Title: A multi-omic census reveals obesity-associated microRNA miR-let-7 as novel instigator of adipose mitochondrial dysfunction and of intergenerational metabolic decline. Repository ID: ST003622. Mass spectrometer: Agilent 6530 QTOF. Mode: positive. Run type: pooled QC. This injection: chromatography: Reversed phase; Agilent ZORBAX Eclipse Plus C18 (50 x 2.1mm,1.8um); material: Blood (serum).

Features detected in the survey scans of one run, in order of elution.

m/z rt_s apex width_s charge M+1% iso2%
126.064 90 3.1e3 3 - - -
215.136 90 1.2e3 4 - - -
233.113 90 3.0e3 3 - - -
339.155 90 2.8e3 2 1 21 -
186.076 90 1.0e3 3 - - -
673.096 90 7.5e2 3 1 55 -
199.070 91 2.2e3 4 - - -
271.001 91 1.9e3 3 - - -
306.156 91 1.3e3 3 - - -
229.976 91 3.4e3 3 - - -
319.070 91 3.2e3 2 - - -
174.021 91 2.9e3 2 - - -
281.074 91 2.4e3 2 - - -
348.990 91 2.3e3 3 - - -
303.056 91 2.0e3 2 - - -
426.081 91 1.5e3 1 - - -
297.043 91 1.4e3 2 - - -
348.066 91 1.4e3 3 - - -
375.999 91 1.0e3 3 - - -
264.125 91 9.9e2 4 - - -
224.126 91 9.0e2 2 - - -
260.974 91 2.6e3 4 - - -
240.100 91 2.1e3 3 - - -
283.090 91 1.7e3 3 - - -
190.027 91 1.2e3 4 - - -
197.004 91 1.1e3 3 - - -
160.133 91 1.1e3 3 - - -
190.080 91 1.0e3 4 - - -
133.515 91 8.8e2 2 - - -
463.112 91 7.8e2 2 - - -
325.039 92 1.2e3 1 - - -
125.529 92 8.1e2 4 - - -
178.123 92 1.0e3 26 - - -
224.994 92 8.7e2 5 - - -
139.002 92 7.9e2 3 - - -
192.068 92 2.0e3 2 - - -
157.011 92 9.1e2 4 - - -
85.030 92 7.9e2 3 - - -
230.987 92 7.8e2 4 - - -
295.059 92 7.8e2 10 - - -
